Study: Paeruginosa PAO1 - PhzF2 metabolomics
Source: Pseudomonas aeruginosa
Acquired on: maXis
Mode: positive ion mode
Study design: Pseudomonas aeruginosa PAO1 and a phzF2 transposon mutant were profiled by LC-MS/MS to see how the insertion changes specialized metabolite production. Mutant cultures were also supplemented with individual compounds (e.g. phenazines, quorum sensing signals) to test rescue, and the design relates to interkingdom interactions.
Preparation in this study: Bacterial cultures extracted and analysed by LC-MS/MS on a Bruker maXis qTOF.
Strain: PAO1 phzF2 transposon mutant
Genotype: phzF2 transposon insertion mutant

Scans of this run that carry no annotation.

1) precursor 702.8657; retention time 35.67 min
#M/Z,RelativeIntensity [%]
90.980,6.3
158.965,21.0
159.965,6.0
184.081,7.8
226.951,100.0
227.201,9.8
227.955,15.5
248.210,6.0
265.250,6.9
294.939,47.1
360.700,6.0
362.925,15.2
430.916,20.7
699.393,6.9

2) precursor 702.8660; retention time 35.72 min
#M/Z,RelativeIntensity [%]
158.964,24.5
176.811,4.9
226.171,4.9
226.951,100.0
227.201,8.0
228.206,9.3
229.213,5.2
294.940,22.7
362.928,21.7
430.917,11.1
431.916,5.9
498.897,5.9
568.865,6.2
686.513,4.9

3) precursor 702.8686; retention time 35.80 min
#M/Z,RelativeIntensity [%]
133.087,7.0
158.965,24.0
221.148,6.1
226.953,100.0
227.195,10.0
227.956,8.8
228.222,6.1
294.940,14.6
355.073,6.1
362.924,10.3
364.942,7.9
365.141,9.7
430.914,9.7
498.916,4.3

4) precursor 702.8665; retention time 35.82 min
#M/Z,RelativeIntensity [%]
90.976,12.1
133.084,9.3
158.965,28.6
172.107,6.8
226.952,100.0
227.204,6.8
294.938,26.8
338.306,8.2
341.011,7.1
341.304,7.9
357.088,7.5
362.926,25.7
430.918,15.0
569.319,7.1

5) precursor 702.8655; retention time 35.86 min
#M/Z,RelativeIntensity [%]
103.042,8.2
134.997,5.8
158.965,29.0
186.080,5.8
207.102,6.1
226.952,100.0
227.955,10.2
294.937,24.3
295.965,6.4
337.100,5.8
356.089,6.7
362.927,15.2
429.353,6.4
430.920,11.1

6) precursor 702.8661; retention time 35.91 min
#M/Z,RelativeIntensity [%]
141.073,8.1
158.964,33.6
226.951,100.0
227.954,5.2
294.940,19.2
355.070,5.9
362.928,10.7
363.938,8.1
430.911,8.9
498.915,6.3

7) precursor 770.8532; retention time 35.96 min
#M/Z,RelativeIntensity [%]
90.978,13.5
158.964,12.0
184.068,6.0
223.077,6.7
226.952,100.0
227.953,6.7
294.937,12.0
301.040,5.8
318.948,5.8
362.925,32.8
363.934,6.3
430.914,10.8
498.901,6.0
633.561,5.1

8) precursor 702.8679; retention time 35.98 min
#M/Z,RelativeIntensity [%]
133.084,6.4
158.964,18.0
226.953,100.0
227.946,4.8
235.121,6.4
242.923,5.6
294.939,13.7
362.924,19.6
363.303,5.4
363.927,7.5
430.914,13.7
498.894,6.7

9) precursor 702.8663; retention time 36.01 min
#M/Z,RelativeIntensity [%]
134.095,5.6
141.158,6.8
158.964,22.3
223.068,5.6
226.951,100.0
228.960,6.2
242.929,6.2
294.938,26.7
299.193,6.2
309.188,5.9
362.925,28.8
429.331,6.8
430.911,14.8
658.524,5.9

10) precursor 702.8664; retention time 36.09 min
#M/Z,RelativeIntensity [%]
158.965,29.9
226.951,100.0
227.956,8.2
233.174,7.1
294.937,19.4
300.071,7.1
312.936,6.5
320.285,6.5
362.928,24.5
363.261,4.4
363.927,7.8
430.918,12.6
635.431,5.1

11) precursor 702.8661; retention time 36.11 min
#M/Z,RelativeIntensity [%]
90.974,6.7
133.091,6.1
149.095,6.4
158.964,11.5
221.139,5.1
226.950,100.0
227.954,5.6
249.098,5.6
294.939,18.4
296.938,5.3
297.003,6.7
359.028,5.3
362.929,24.1
430.911,7.5

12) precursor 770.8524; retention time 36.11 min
#M/Z,RelativeIntensity [%]
133.088,12.3
158.964,14.3
226.951,100.0
291.240,9.0
294.943,15.0
304.902,6.3
362.930,58.2
364.935,7.3
430.908,18.3
432.910,7.6
498.892,11.6
511.410,6.6
634.574,9.3
634.875,6.6

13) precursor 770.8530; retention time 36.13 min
#M/Z,RelativeIntensity [%]
158.966,21.4
175.109,7.4
226.951,100.0
240.089,7.4
294.939,15.6
298.979,7.8
336.283,7.8
359.892,8.6
362.928,64.2
430.910,26.5
431.915,11.3
458.269,8.2
499.912,8.2
634.864,10.9

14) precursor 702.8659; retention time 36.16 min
#M/Z,RelativeIntensity [%]
115.060,6.4
137.096,6.1
158.963,17.9
160.962,6.4
169.061,7.6
205.150,7.0
226.951,100.0
227.955,11.2
246.234,6.7
294.941,21.9
294.995,6.1
355.084,7.3
362.925,17.6
430.911,16.4

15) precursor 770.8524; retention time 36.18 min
#M/Z,RelativeIntensity [%]
158.967,28.3
175.136,5.8
177.116,6.7
195.009,5.8
197.077,6.4
226.952,100.0
294.941,19.5
296.099,6.4
362.926,44.0
363.933,7.3
430.915,9.9
463.200,6.1
498.906,7.9
634.888,6.1

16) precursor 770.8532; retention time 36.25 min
#M/Z,RelativeIntensity [%]
108.084,7.7
158.966,15.1
184.084,5.7
219.130,8.3
226.952,100.0
227.955,7.1
229.000,7.1
292.245,6.9
294.938,15.4
362.926,32.0
430.911,16.3
431.902,7.1
498.907,10.6
498.951,6.3

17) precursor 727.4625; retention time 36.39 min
#M/Z,RelativeIntensity [%]
226.950,4.8
270.984,7.4
330.237,6.8
388.855,6.5
397.374,7.1
440.350,7.1
727.463,100.0

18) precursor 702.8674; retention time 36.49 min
#M/Z,RelativeIntensity [%]
147.066,5.3
149.137,6.8
158.962,21.3
226.952,100.0
227.952,12.4
294.940,15.7
295.942,6.8
362.928,21.5
407.275,21.0
407.308,6.3
430.920,9.4
431.911,5.3
554.344,5.3
699.393,6.6

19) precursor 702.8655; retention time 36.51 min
#M/Z,RelativeIntensity [%]
158.965,34.4
226.953,100.0
227.956,7.7
245.196,6.2
294.941,31.1
296.951,10.0
357.107,5.1
362.930,13.1
381.894,5.4
430.914,12.1
699.400,4.1
700.396,5.1

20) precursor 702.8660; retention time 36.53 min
#M/Z,RelativeIntensity [%]
158.963,18.8
198.991,5.2
223.062,6.2
226.951,100.0
227.958,9.0
228.209,5.9
239.095,4.9
294.942,20.1
362.924,26.5
363.933,5.4
364.935,6.2
430.907,8.0
431.915,5.9
700.390,5.7

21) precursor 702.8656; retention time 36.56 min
#M/Z,RelativeIntensity [%]
117.089,4.2
158.965,13.3
226.950,100.0
227.953,10.1
228.954,5.3
294.940,14.6
310.885,4.4
362.928,19.2
363.932,5.5
365.272,4.2
371.087,4.2
430.911,12.0
700.383,5.3

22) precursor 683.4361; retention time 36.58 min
#M/Z,RelativeIntensity [%]
131.070,6.9
168.067,7.3
185.102,7.3
193.127,8.0
209.130,7.6
226.956,10.8
264.276,15.6
282.159,6.9
283.265,6.9
284.301,8.3
327.221,8.3
644.605,7.3
681.445,8.7
683.431,100.0

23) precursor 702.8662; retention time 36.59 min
#M/Z,RelativeIntensity [%]
158.965,10.3
225.047,4.9
226.951,100.0
226.996,4.3
244.959,4.1
294.714,5.8
294.939,13.6
300.287,4.7
362.926,20.5
365.283,5.3
430.916,13.3

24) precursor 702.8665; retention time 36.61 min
#M/Z,RelativeIntensity [%]
158.965,24.7
159.967,8.9
177.115,4.8
226.922,4.2
226.952,100.0
228.954,6.6
254.902,4.8
294.938,9.5
299.076,4.4
362.925,16.6
425.136,4.4
429.341,4.4
430.915,9.3
700.387,4.6

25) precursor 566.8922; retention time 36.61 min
#M/Z,RelativeIntensity [%]
103.038,6.7
126.061,9.3
144.068,9.7
158.963,73.3
160.967,7.3
177.033,9.3
177.115,7.0
200.953,6.7
226.952,100.0
227.958,9.3
228.203,7.7
294.950,10.3
346.263,7.3
438.240,7.3

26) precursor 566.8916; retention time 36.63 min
#M/Z,RelativeIntensity [%]
151.110,6.2
158.964,77.8
159.970,5.8
161.025,8.0
191.014,6.5
226.952,100.0
227.951,9.2
250.880,5.8
259.184,7.1
294.944,10.8
296.903,5.8
296.979,6.2
335.973,5.8
565.355,6.5

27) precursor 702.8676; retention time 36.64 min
#M/Z,RelativeIntensity [%]
156.120,4.1
158.964,15.0
226.952,100.0
227.952,8.2
294.939,25.3
294.981,4.7
362.925,14.0
364.928,4.1
430.911,11.7
475.216,5.1

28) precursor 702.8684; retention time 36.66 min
#M/Z,RelativeIntensity [%]
148.063,7.4
155.064,6.8
158.962,26.4
209.113,7.1
215.142,7.7
225.042,7.7
226.951,100.0
227.955,13.5
277.238,7.7
294.936,24.5
341.198,7.1
362.928,45.2
430.913,8.4
502.884,8.7

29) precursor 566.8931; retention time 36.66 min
#M/Z,RelativeIntensity [%]
158.965,64.9
159.974,8.7
207.137,7.2
226.950,100.0
229.785,8.3
294.940,14.3
298.918,7.6
309.166,7.9
339.159,7.2
362.190,7.6
362.926,7.2
563.405,5.7
564.597,9.1
565.264,11.7

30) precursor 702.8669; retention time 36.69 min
#M/Z,RelativeIntensity [%]
90.975,5.1
158.965,24.5
159.970,8.2
223.072,4.4
226.953,100.0
227.956,4.7
228.957,4.7
270.248,4.7
294.939,33.2
301.143,4.7
362.928,17.5
430.912,8.9
498.894,7.0
611.969,4.4

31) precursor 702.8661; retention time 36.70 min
#M/Z,RelativeIntensity [%]
117.094,4.0
158.964,21.5
220.041,5.5
226.951,100.0
227.954,5.1
294.940,19.6
362.927,18.3
363.000,4.5
430.914,9.1
432.920,4.3
498.898,7.0

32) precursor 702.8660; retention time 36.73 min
#M/Z,RelativeIntensity [%]
158.967,15.0
169.162,5.8
189.059,4.8
226.951,100.0
227.951,11.1
284.104,4.4
294.938,18.2
362.927,29.8
363.917,4.4
428.945,4.8
430.906,10.2
498.888,7.4
566.900,4.6
699.402,4.8

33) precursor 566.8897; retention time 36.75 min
#M/Z,RelativeIntensity [%]
126.097,7.4
158.964,48.9
159.973,6.8
226.953,100.0
227.194,11.4
227.954,6.2
230.963,6.0
283.187,6.5
289.218,6.0
294.938,10.2
299.325,6.8
310.308,5.7
564.619,5.7
565.281,6.0

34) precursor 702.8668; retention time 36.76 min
#M/Z,RelativeIntensity [%]
90.973,6.4
135.115,6.2
158.965,35.4
226.952,100.0
227.201,6.2
227.957,9.9
245.097,5.1
263.246,6.2
285.225,5.1
294.940,36.7
362.930,22.5
430.911,15.8
699.383,11.8
700.395,5.6

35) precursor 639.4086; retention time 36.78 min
#M/Z,RelativeIntensity [%]
133.086,6.6
158.966,7.6
171.011,6.3
176.098,7.9
221.071,6.3
226.948,11.6
255.234,17.9
256.238,6.6
281.246,10.4
284.270,12.0
309.279,20.8
310.271,6.9
637.367,6.6
639.405,100.0

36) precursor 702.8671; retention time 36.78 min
#M/Z,RelativeIntensity [%]
137.135,5.0
158.965,18.4
226.952,100.0
227.024,4.8
228.953,9.2
294.940,51.3
356.067,4.4
362.928,15.4
430.912,8.6
431.948,4.4
432.903,4.2
566.893,4.2
639.404,5.7
699.395,4.6

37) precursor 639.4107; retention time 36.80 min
#M/Z,RelativeIntensity [%]
99.088,8.0
121.011,6.7
214.117,7.2
226.949,22.7
228.960,5.6
242.938,6.7
255.234,6.4
281.248,8.8
294.960,6.4
309.283,8.3
311.294,15.2
389.049,5.9
493.294,5.9
639.406,100.0

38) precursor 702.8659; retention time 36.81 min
#M/Z,RelativeIntensity [%]
158.964,16.4
163.037,4.2
175.099,4.0
206.807,5.7
226.951,100.0
294.938,18.5
315.097,4.4
362.928,22.7
363.931,7.6
430.915,13.5
498.898,5.3
553.327,6.3
639.411,4.0

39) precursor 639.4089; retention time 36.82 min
#M/Z,RelativeIntensity [%]
133.086,4.2
134.992,4.2
137.010,4.4
171.015,4.4
228.960,4.9
255.231,22.0
256.239,8.7
283.262,15.9
301.139,5.9
309.279,15.9
361.241,5.1
391.304,4.0
637.367,4.4
639.409,100.0

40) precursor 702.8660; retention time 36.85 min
#M/Z,RelativeIntensity [%]
90.975,4.8
149.059,5.3
158.964,30.2
183.203,5.5
205.110,4.8
226.953,100.0
227.957,11.1
229.978,4.8
294.941,22.4
320.855,5.3
362.927,24.9
363.929,5.5
430.917,12.3
465.294,5.5

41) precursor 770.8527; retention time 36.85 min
#M/Z,RelativeIntensity [%]
122.068,5.8
158.964,18.4
169.040,5.3
177.854,5.8
226.951,100.0
227.953,12.1
294.939,27.4
343.218,5.8
362.927,26.0
430.915,30.0
431.919,5.1
432.920,8.1
498.911,7.7
635.898,5.1

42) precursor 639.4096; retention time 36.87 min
#M/Z,RelativeIntensity [%]
158.971,7.4
216.931,4.7
226.950,13.0
242.921,5.3
255.229,32.3
281.249,7.0
283.263,14.6
284.262,7.8
309.280,11.1
311.294,5.6
312.301,4.9
391.305,6.8
468.390,5.1
639.405,100.0

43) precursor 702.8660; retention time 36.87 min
#M/Z,RelativeIntensity [%]
158.965,23.3
226.951,100.0
228.954,5.0
294.940,16.3
362.927,21.5
363.918,8.1
407.268,5.4
430.912,4.8
498.890,5.8
553.337,4.1
699.307,4.5

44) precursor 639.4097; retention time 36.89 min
#M/Z,RelativeIntensity [%]
137.012,4.8
226.951,16.3
255.238,21.1
256.232,5.7
257.234,4.6
281.246,6.4
282.247,5.1
283.263,9.7
284.264,4.6
309.277,27.0
310.279,7.3
379.306,4.8
390.875,4.8
639.408,100.0

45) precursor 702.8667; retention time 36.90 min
#M/Z,RelativeIntensity [%]
155.177,6.1
158.963,22.1
226.951,100.0
227.953,4.3
249.091,4.5
294.939,10.4
302.137,4.7
315.107,6.1
324.318,4.3
362.924,27.9
425.111,5.2
430.912,10.4
566.892,4.3
699.381,7.0

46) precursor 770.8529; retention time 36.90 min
#M/Z,RelativeIntensity [%]
109.108,5.5
158.963,19.2
223.978,4.5
226.953,100.0
227.957,5.5
264.260,4.3
294.937,14.1
308.295,4.3
362.926,36.9
430.914,16.5
498.902,10.8

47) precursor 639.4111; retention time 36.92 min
#M/Z,RelativeIntensity [%]
121.012,8.9
153.006,10.6
226.949,21.6
247.197,8.5
255.233,36.5
256.238,11.0
264.276,11.0
281.248,14.5
282.253,12.8
283.262,28.7
294.957,8.9
309.277,26.2
373.295,12.4
639.407,100.0

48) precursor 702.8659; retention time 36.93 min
#M/Z,RelativeIntensity [%]
158.964,25.0
226.952,100.0
227.954,6.3
294.936,13.0
362.926,23.8
364.928,4.7
430.916,11.6
431.114,4.4

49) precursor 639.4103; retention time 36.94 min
#M/Z,RelativeIntensity [%]
137.002,10.8
153.000,6.8
158.964,8.5
159.967,7.3
160.964,6.3
255.232,21.6
281.246,15.8
283.261,22.6
284.263,6.8
309.277,14.8
310.283,6.8
311.311,6.3
637.108,6.8
639.407,100.0

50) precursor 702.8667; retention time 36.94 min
#M/Z,RelativeIntensity [%]
90.978,5.0
141.162,5.0
158.963,13.2
223.065,4.2
226.952,100.0
228.951,5.6
294.941,22.4
362.922,28.4
383.211,4.6
407.280,4.4
415.239,4.4
430.917,13.8
552.227,5.0
699.394,7.1

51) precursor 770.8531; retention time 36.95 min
#M/Z,RelativeIntensity [%]
90.977,5.1
158.964,10.5
226.950,100.0
294.934,19.2
302.967,5.1
362.928,23.3
363.926,9.2
363.989,5.6
370.141,5.8
430.918,13.0
498.902,6.7
499.912,5.4
634.809,5.4
634.884,6.5

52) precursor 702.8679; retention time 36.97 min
#M/Z,RelativeIntensity [%]
158.965,19.3
184.075,4.1
226.950,100.0
227.954,4.9
294.939,26.4
359.025,4.5
361.024,4.1
362.929,24.4
430.917,5.3
498.898,6.7
529.275,4.5
676.471,5.9

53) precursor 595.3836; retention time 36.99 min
#M/Z,RelativeIntensity [%]
120.987,5.1
178.095,4.6
202.991,4.8
226.947,3.6
247.205,5.1
254.873,4.3
292.234,4.6
346.108,5.8
443.915,5.3
525.300,3.9
551.265,4.6
595.382,100.0

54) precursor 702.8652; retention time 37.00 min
#M/Z,RelativeIntensity [%]
147.121,5.1
158.964,16.6
161.076,4.9
184.078,4.4
225.038,5.4
226.951,100.0
227.963,9.6
239.104,5.1
241.212,4.7
294.941,30.8
362.925,19.9
363.925,6.3
430.917,11.0
432.911,4.7

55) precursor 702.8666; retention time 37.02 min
#M/Z,RelativeIntensity [%]
158.964,13.6
226.952,100.0
227.951,4.7
228.956,6.5
294.940,11.3
362.927,13.8
430.913,5.6

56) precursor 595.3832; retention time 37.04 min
#M/Z,RelativeIntensity [%]
111.092,5.4
120.005,4.6
133.084,3.8
226.950,7.0
232.051,5.0
236.140,4.8
282.283,4.0
395.223,4.8
525.299,2.8
595.381,100.0

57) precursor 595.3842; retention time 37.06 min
#M/Z,RelativeIntensity [%]
134.999,3.1
158.965,2.8
165.085,2.9
200.953,2.7
226.949,2.5
227.959,6.6
247.212,2.8
347.170,2.8
595.382,100.0

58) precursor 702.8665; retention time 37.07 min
#M/Z,RelativeIntensity [%]
151.027,4.2
155.178,5.3
158.965,19.2
184.070,4.6
226.952,100.0
227.952,5.9
233.110,4.6
247.003,4.2
294.939,29.5
361.014,4.0
362.926,26.7
430.913,10.5
565.284,4.0

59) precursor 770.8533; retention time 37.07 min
#M/Z,RelativeIntensity [%]
158.966,9.9
182.085,5.2
195.008,6.1
215.145,6.3
226.953,100.0
227.952,6.1
294.938,8.8
313.119,6.1
362.928,44.9
363.930,6.3
430.916,22.9
498.901,5.0
549.294,9.4
566.874,5.5

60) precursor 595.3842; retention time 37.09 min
#M/Z,RelativeIntensity [%]
104.105,3.1
106.948,4.1
246.110,3.1
252.881,3.9
269.242,3.1
284.278,3.1
320.867,2.6
365.099,3.8
405.877,3.8
525.283,3.0
595.387,100.0

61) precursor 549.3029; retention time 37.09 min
#M/Z,RelativeIntensity [%]
215.103,4.1
233.114,6.4
379.171,100.0
380.175,18.8
381.179,6.1

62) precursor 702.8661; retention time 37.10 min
#M/Z,RelativeIntensity [%]
103.055,5.4
153.052,5.7
158.964,21.1
159.957,5.7
226.952,100.0
227.955,19.2
228.957,5.4
294.939,21.9
295.945,7.0
296.948,5.4
352.228,7.0
362.927,31.4
363.933,6.2
498.922,8.7

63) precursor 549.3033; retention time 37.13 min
#M/Z,RelativeIntensity [%]
233.111,4.6
379.171,100.0
380.173,17.7
381.174,4.7

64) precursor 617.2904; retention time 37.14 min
#M/Z,RelativeIntensity [%]
327.095,4.0
345.244,4.7
379.170,100.0
380.175,18.7
381.177,10.5
467.231,7.1
549.299,25.3
550.308,14.4

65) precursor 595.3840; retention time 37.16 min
#M/Z,RelativeIntensity [%]
123.043,3.8
226.947,5.0
269.247,4.4
292.227,4.0
320.857,3.8
390.308,4.0
560.315,4.4
561.460,4.0
593.369,4.0
595.382,100.0

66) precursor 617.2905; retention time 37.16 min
#M/Z,RelativeIntensity [%]
96.085,4.5
139.105,4.1
175.128,4.7
267.114,4.1
378.450,4.3
379.170,100.0
380.174,13.2
381.172,10.1
385.228,8.5
467.235,9.5
468.244,5.9
549.299,50.3
550.306,15.4
551.308,8.3

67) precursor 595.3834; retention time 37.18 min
#M/Z,RelativeIntensity [%]
161.126,6.0
226.957,6.0
255.225,7.2
359.024,7.6
379.172,6.3
393.205,6.9
525.290,6.0
595.378,100.0

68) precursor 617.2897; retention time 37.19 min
#M/Z,RelativeIntensity [%]
345.236,5.7
379.170,100.0
380.172,26.3
381.176,7.0
385.235,8.6
468.241,8.1
549.230,4.4
549.299,35.3
550.301,8.6
551.302,4.4
551.352,4.2

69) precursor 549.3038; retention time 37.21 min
#M/Z,RelativeIntensity [%]
379.170,100.0
380.174,19.8

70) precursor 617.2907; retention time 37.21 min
#M/Z,RelativeIntensity [%]
195.135,4.3
233.104,4.7
324.260,4.1
379.171,100.0
380.174,34.8
381.183,4.1
385.233,4.9
386.233,4.5
467.224,9.0
468.241,6.1
481.262,4.3
549.299,32.8
550.309,7.3

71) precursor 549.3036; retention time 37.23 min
#M/Z,RelativeIntensity [%]
104.993,4.8
233.113,8.0
379.171,100.0
380.175,18.8
549.300,5.1

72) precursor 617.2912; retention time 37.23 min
#M/Z,RelativeIntensity [%]
129.982,4.6
226.955,8.2
287.155,4.2
379.171,100.0
380.173,18.2
385.233,7.0
549.301,19.9
550.300,9.5
551.326,5.9

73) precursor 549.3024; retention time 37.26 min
#M/Z,RelativeIntensity [%]
104.994,5.5
215.104,5.5
233.112,9.9
345.237,4.7
379.171,100.0
380.175,21.5
381.179,6.7

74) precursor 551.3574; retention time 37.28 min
#M/Z,RelativeIntensity [%]
158.965,3.4
233.111,3.8
233.165,2.9
345.235,3.6
379.171,70.8
380.172,7.3
481.269,4.0
551.358,100.0

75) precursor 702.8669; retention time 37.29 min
#M/Z,RelativeIntensity [%]
147.058,4.1
158.965,20.8
159.969,5.5
202.994,4.9
226.953,100.0
227.952,4.1
273.184,5.1
294.942,21.6
297.991,4.3
362.243,4.1
362.929,17.3
363.932,5.3
430.916,11.6
498.911,5.1

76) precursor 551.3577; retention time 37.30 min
#M/Z,RelativeIntensity [%]
149.023,1.9
200.955,4.5
205.073,2.1
214.968,2.3
233.113,6.0
237.162,2.8
293.222,2.3
345.235,2.8
346.237,1.9
379.173,41.4
380.177,6.7
381.170,1.7
382.178,2.0
551.358,100.0

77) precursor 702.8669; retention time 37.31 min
#M/Z,RelativeIntensity [%]
90.976,4.4
158.965,14.9
226.952,100.0
227.950,5.6
228.197,4.1
294.938,24.5
362.928,16.1
363.927,6.4

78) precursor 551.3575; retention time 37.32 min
#M/Z,RelativeIntensity [%]
184.116,2.6
193.056,2.4
194.051,2.2
206.093,2.2
209.056,4.2
211.067,2.6
233.116,2.7
345.234,4.0
351.140,5.1
352.132,4.7
378.706,2.5
379.169,14.1
380.172,3.8
551.356,100.0

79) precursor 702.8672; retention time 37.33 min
#M/Z,RelativeIntensity [%]
121.101,5.2
158.964,35.1
207.999,4.1
225.185,4.3
226.952,100.0
294.938,20.3
362.924,21.5
367.309,4.3
430.915,18.6
566.882,4.8
639.437,4.1

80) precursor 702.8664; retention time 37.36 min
#M/Z,RelativeIntensity [%]
158.962,11.4
226.952,100.0
227.959,6.8
294.941,14.9
362.930,13.7
430.910,4.4

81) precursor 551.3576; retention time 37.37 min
#M/Z,RelativeIntensity [%]
127.036,4.2
158.967,4.5
172.985,3.8
209.044,4.5
226.944,3.0
335.128,3.2
345.250,3.8
351.141,4.5
379.172,8.7
381.160,3.7
481.261,3.7
482.257,2.8
551.357,100.0

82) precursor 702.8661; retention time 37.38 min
#M/Z,RelativeIntensity [%]
158.964,16.3
226.952,100.0
294.937,10.4
362.925,24.5
430.915,16.8
498.899,5.7

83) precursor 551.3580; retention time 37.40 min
#M/Z,RelativeIntensity [%]
158.968,3.9
178.125,4.6
200.103,3.7
249.157,3.5
249.217,3.9
292.269,3.7
295.146,5.2
299.062,3.5
331.201,4.1
345.239,4.3
351.139,5.8
379.168,8.5
548.873,4.1
551.356,100.0

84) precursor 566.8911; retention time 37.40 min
#M/Z,RelativeIntensity [%]
134.090,6.5
138.057,5.5
158.964,60.5
159.968,16.2
226.953,100.0
230.008,5.5
238.066,6.0
242.929,5.7
252.268,4.7
294.936,7.0
296.934,5.0
367.259,5.5
497.371,5.7
565.344,6.8

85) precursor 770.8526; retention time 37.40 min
#M/Z,RelativeIntensity [%]
158.965,6.7
159.972,6.5
195.005,4.1
204.089,4.3
226.951,100.0
227.957,5.9
228.956,5.3
262.063,4.1
294.939,34.0
362.927,32.4
363.930,7.9
370.123,4.5
430.914,23.8
498.900,8.8

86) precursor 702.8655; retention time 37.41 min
#M/Z,RelativeIntensity [%]
158.965,19.9
226.952,100.0
294.939,13.8
362.929,31.6
430.914,8.9

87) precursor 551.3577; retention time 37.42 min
#M/Z,RelativeIntensity [%]
156.081,4.9
200.962,4.4
211.044,5.4
227.024,4.4
229.126,4.7
264.926,4.7
265.970,4.9
351.141,4.4
381.187,5.2
421.128,4.7
463.341,4.4
481.234,4.4
481.268,4.7
551.357,100.0

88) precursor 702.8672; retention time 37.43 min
#M/Z,RelativeIntensity [%]
158.964,28.7
162.057,4.3
226.952,100.0
227.955,7.3
294.937,27.9
362.928,23.7
430.916,13.6
437.192,4.3

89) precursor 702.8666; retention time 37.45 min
#M/Z,RelativeIntensity [%]
158.965,25.7
186.121,4.4
226.952,100.0
294.942,14.4
295.951,4.3
362.927,12.1
363.929,4.7
430.920,7.7
439.357,4.1

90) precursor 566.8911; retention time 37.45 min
#M/Z,RelativeIntensity [%]
154.097,5.0
158.965,33.3
176.970,5.0
193.052,4.5
193.092,4.5
213.016,5.4
226.951,100.0
226.994,5.7
227.952,7.3
282.283,4.8
294.938,15.9
298.915,6.6
335.190,4.8
362.932,4.3

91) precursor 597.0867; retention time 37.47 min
#M/Z,RelativeIntensity [%]
111.115,4.3
158.962,4.8
169.190,4.3
180.102,4.5
213.004,4.3
216.921,4.3
226.957,5.9
269.261,4.3
283.022,5.2
356.232,4.5
362.925,4.5
595.327,4.5
595.387,13.6
597.085,100.0
